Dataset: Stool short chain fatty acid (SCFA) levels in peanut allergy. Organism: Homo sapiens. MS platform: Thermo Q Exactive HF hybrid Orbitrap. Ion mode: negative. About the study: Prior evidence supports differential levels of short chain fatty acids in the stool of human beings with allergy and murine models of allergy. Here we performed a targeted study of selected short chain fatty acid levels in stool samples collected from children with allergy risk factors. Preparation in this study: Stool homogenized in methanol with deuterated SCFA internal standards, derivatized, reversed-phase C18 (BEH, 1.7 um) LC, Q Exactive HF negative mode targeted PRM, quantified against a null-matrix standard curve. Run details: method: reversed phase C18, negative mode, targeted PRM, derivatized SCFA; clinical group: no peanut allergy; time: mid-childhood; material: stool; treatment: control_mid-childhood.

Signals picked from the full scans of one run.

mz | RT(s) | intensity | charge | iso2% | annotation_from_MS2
284.0884 | 361 | 3.6e4 | - | - |
190.9275 | 364 | 1.6e5 | - | - |
266.0778 | 365 | 4.8e4 | - | - |
233.9530 | 366 | 3.3e5 | 1 | 9 |
353.1462 | 367 | 4.0e4 | 1 | - |
215.0090 | 367 | 3.3e4 | - | - |
154.0133 | 368 | 1.2e5 | 1 | - |
321.1134 | 370 | 5.8e4 | 1 | - |
419.0120 | 370 | 2.9e4 | - | - |
215.0090 | 372 | 3.3e4 | - | - |
192.9279 | 374 | 9.0e4 | - | - |
257.0676 | 374 | 4.7e5 | 1 | - | C12H9N4O3-
320.0631 | 374 | 4.5e4 | - | - |
353.9583 | 374 | 3.1e4 | - | - |
215.0090 | 377 | 3.1e4 | - | - |
284.1408 | 378 | 1.1e5 | 1 | - |
347.1364 | 379 | 4.5e4 | - | - |
287.0781 | 379 | 4.5e4 | - | - |
173.0808 | 381 | 6.9e4 | - | - |
285.0798 | 387 | 4.7e4 | 1 | - |
264.0622 | 389 | 2.6e5 | 1 | - |
171.0652 | 389 | 1.0e5 | - | - |
327.0578 | 389 | 4.5e4 | - | - |
257.1026 | 393 | 3.2e4 | - | - |
238.0827 | 396 | 1.3e5 | 1 | - |
187.0966 | 398 | 1.9e5 | 1 | - |
266.1142 | 400 | 3.8e4 | - | - |
234.0514 | 401 | 1.9e5 | 1 | - |
243.1232 | 403 | 3.3e4 | - | - |
163.8962 | 407 | 3.3e4 | - | - |
282.1283 | 409 | 6.1e4 | - | - |
206.0564 | 411 | 6.9e4 | 1 | - |
229.1074 | 411 | 6.9e4 | - | - |
206.9719 | 412 | 1.1e5 | - | - |
325.1167 | 413 | 3.3e4 | - | - |
172.9402 | 413 | 6.0e4 | - | - |
281.0910 | 413 | 2.2e5 | 1 | - |
347.9973 | 413 | 4.3e4 | - | - |
303.1354 | 413 | 4.1e4 | - | - |
259.1091 | 414 | 3.4e5 | 1 | - |
427.2149 | 414 | 1.7e5 | 1 | - |
463.1918 | 414 | 1.6e5 | 1 | 37 |
426.0136 | 414 | 1.4e5 | 1 | - |
164.9464 | 414 | 1.3e5 | - | - |
309.9942 | 414 | 1.0e5 | - | - |
329.1424 | 414 | 7.7e4 | - | - |
337.9686 | 414 | 5.4e4 | - | - |
315.0289 | 414 | 4.1e4 | - | - |
213.1032 | 414 | 4.6e7 | 1 | 1 |
249.0802 | 414 | 5.5e6 | 1 | 32 |
276.0992 | 414 | 1.2e6 | 1 | 1 |
214.1004 | 414 | 4.9e5 | 1 | - |
311.0806 | 414 | 1.3e5 | 1 | - |
327.0965 | 414 | 1.1e5 | 1 | - |
311.9921 | 414 | 6.5e4 | - | - |
250.0776 | 414 | 6.5e4 | - | - |
343.1666 | 414 | 4.3e4 | - | - |
494.0010 | 414 | 3.1e4 | - | - |
212.0973 | 414 | 1.3e6 | - | - |
164.9261 | 414 | 2.8e5 | - | - |
241.0534 | 414 | 1.8e5 | - | - |
248.0740 | 414 | 1.5e5 | - | - |
358.0261 | 414 | 1.0e5 | 1 | - |
311.0712 | 414 | 5.2e4 | - | - |
275.0932 | 414 | 3.5e4 | - | - |
170.0972 | 414 | 3.5e4 | - | - |
339.9654 | 414 | 3.1e4 | - | - |
209.0787 | 415 | 3.7e4 | - | - |
250.0711 | 415 | 4.6e4 | - | - |
295.0794 | 415 | 4.4e4 | - | - |
215.0087 | 415 | 2.9e4 | - | - |
422.1839 | 416 | 3.0e4 | - | - |
254.0776 | 416 | 3.7e4 | - | - |
458.1604 | 416 | 2.9e4 | - | - |
208.0720 | 416 | 6.9e6 | 1 | 1 |
244.0489 | 416 | 7.0e5 | 1 | 32 |
209.0693 | 416 | 8.1e4 | 1 | - |
440.1128 | 416 | 4.2e4 | - | - |
276.0596 | 417 | 3.1e4 | - | - |
227.0918 | 417 | 3.2e5 | - | - |
271.0681 | 417 | 2.6e5 | 1 | - |
210.0788 | 417 | 3.1e4 | - | - |
304.9630 | 418 | 3.6e4 | - | - |
228.0952 | 418 | 4.6e4 | - | - |
297.0797 | 418 | 4.6e4 | - | - |
316.0933 | 420 | 9.7e4 | 1 | - |
442.1475 | 423 | 3.6e4 | 1 | - |
319.0792 | 426 | 2.9e4 | - | - |
341.0886 | 431 | 8.3e4 | 1 | - |
343.1215 | 433 | 5.4e4 | 1 | - |
299.0953 | 437 | 5.0e4 | 1 | - |
217.8648 | 438 | 4.3e4 | - | - |
329.0734 | 438 | 9.7e4 | 1 | - |
302.0544 | 438 | 5.7e4 | 1 | 31 |
266.0778 | 439 | 5.5e5 | 1 | - |
234.0514 | 439 | 1.7e5 | 1 | - |
329.1423 | 439 | 1.1e5 | 1 | 8 |
207.8359 | 439 | 6.3e4 | - | - |
260.0437 | 440 | 1.8e5 | 1 | - |
306.0492 | 440 | 1.1e5 | 1 | - |
205.8388 | 440 | 6.4e4 | - | - |
359.1396 | 443 | 7.2e4 | 1 | - |
332.1206 | 443 | 4.1e4 | - | - |
296.1438 | 443 | 2.6e5 | 1 | - |
272.0343 | 445 | 4.2e5 | 1 | 5 |
293.1252 | 445 | 3.4e4 | - | - |
152.9773 | 446 | 1.4e5 | - | - |
210.0512 | 448 | 5.6e4 | - | - |
321.1913 | 449 | 5.1e4 | 1 | - |
163.8962 | 450 | 3.7e4 | - | - |
286.0829 | 452 | 4.3e4 | 1 | - |
192.9279 | 463 | 1.1e5 | - | - |
220.0720 | 465 | 7.6e4 | 1 | - |
265.9253 | 468 | 2.2e5 | 1 | 13 |
284.0707 | 469 | 8.7e4 | 1 | - |
302.1816 | 469 | 4.7e4 | 1 | - |
252.0985 | 469 | 3.7e5 | 1 | - |
315.0943 | 470 | 4.1e4 | 1 | - |
296.1075 | 472 | 3.7e4 | - | - |
223.0944 | 472 | 3.2e4 | - | - |
280.0934 | 472 | 6.7e4 | 1 | - |
250.1019 | 473 | 4.3e4 | - | - |
201.1123 | 473 | 1.7e5 | - | - |
327.1267 | 473 | 7.7e4 | - | - |
321.0658 | 475 | 2.8e4 | - | - |
277.0461 | 476 | 2.3e5 | 1 | - |
173.9953 | 476 | 8.4e4 | 1 | 30 |
286.0829 | 477 | 3.8e4 | 1 | - |
300.0984 | 481 | 1.6e5 | 1 | - |
343.1579 | 482 | 1.3e5 | - | - |
313.1111 | 482 | 9.8e4 | 1 | - |
228.1248 | 482 | 4.9e4 | - | - |
224.1005 | 482 | 1.9e5 | - | - |
206.9719 | 482 | 1.1e5 | - | - |
370.0289 | 483 | 1.2e5 | - | - |
262.0810 | 483 | 8.0e4 | - | - |
355.1698 | 483 | 5.2e4 | - | - |
349.9715 | 483 | 4.8e4 | - | - |
351.9685 | 483 | 4.3e4 | - | - |
225.1064 | 483 | 8.3e7 | 1 | 1 |
261.0834 | 483 | 8.7e6 | 1 | 32 |
288.1024 | 483 | 1.6e6 | 1 | 2 |
226.1038 | 483 | 7.8e5 | 1 | 6 |
451.2212 | 483 | 5.4e5 | 1 | 3 |
271.1123 | 483 | 4.7e5 | 1 | - |
293.0942 | 483 | 4.0e5 | 1 | - |
487.1978 | 483 | 4.0e5 | 1 | 34 |
438.0164 | 483 | 2.1e5 | 1 | - |
323.0835 | 483 | 2.0e5 | 1 | - |
321.9973 | 483 | 1.0e5 | - | - |
327.0318 | 483 | 7.3e4 | - | - |
323.0744 | 483 | 6.6e4 | - | - |
172.9402 | 483 | 5.8e4 | - | - |
224.2126 | 483 | 4.1e4 | - | - |
361.0817 | 483 | 3.0e4 | - | - |
339.0994 | 484 | 1.3e5 | - | - |
315.1385 | 484 | 7.3e4 | - | - |
343.0425 | 484 | 5.7e4 | - | - |
260.0771 | 484 | 3.3e4 | - | - |
339.0869 | 484 | 2.9e4 | - | - |
224.1005 | 484 | 2.9e5 | - | - |
360.0004 | 484 | 5.7e4 | - | - |
317.0029 | 484 | 3.7e4 | - | - |
329.0273 | 484 | 3.3e4 | - | - |
370.8860 | 484 | 3.1e4 | - | - |
222.0879 | 485 | 9.8e5 | 1 | - |
307.0309 | 485 | 3.2e4 | - | - |
258.0646 | 485 | 1.0e5 | 1 | 33 |
296.1438 | 485 | 5.2e4 | - | - |
192.9279 | 486 | 1.0e5 | - | - |
170.9431 | 486 | 1.4e5 | - | - |
207.8359 | 486 | 3.9e4 | - | - |
311.0954 | 486 | 8.1e4 | - | - |
205.8388 | 487 | 3.8e4 | - | - |
229.1314 | 488 | 1.5e5 | 1 | - |
254.0599 | 489 | 6.5e4 | - | - |
191.9453 | 489 | 1.2e5 | - | - |
190.9274 | 489 | 8.7e4 | - | - |
152.9773 | 489 | 1.4e5 | - | - |
206.9719 | 489 | 1.1e5 | - | - |
164.9463 | 489 | 1.1e5 | - | - |
152.0452 | 489 | 2.9e4 | - | - |
488.2014 | 490 | 6.0e4 | - | - |
489.1947 | 490 | 9.8e4 | - | - |
360.0004 | 490 | 5.7e4 | - | - |
351.9685 | 490 | 4.6e4 | - | - |
288.1024 | 490 | 1.5e6 | 1 | 2 |
226.1039 | 490 | 6.7e5 | 1 | 8 |
451.2211 | 490 | 4.8e5 | 1 | - |
293.0942 | 490 | 3.8e5 | 1 | - |
323.0835 | 490 | 1.8e5 | 1 | - |
370.0290 | 490 | 1.4e5 | - | - |
339.0994 | 490 | 1.3e5 | 1 | - |
262.0810 | 490 | 8.1e4 | - | - |
315.1385 | 490 | 5.3e4 | 1 | - |
361.0817 | 490 | 3.0e4 | - | - |
225.1063 | 490 | 7.2e7 | 1 | 1 |
261.0834 | 490 | 7.7e6 | 1 | 31 |
271.1123 | 490 | 5.3e5 | 1 | - |
487.1977 | 490 | 2.8e5 | - | - |
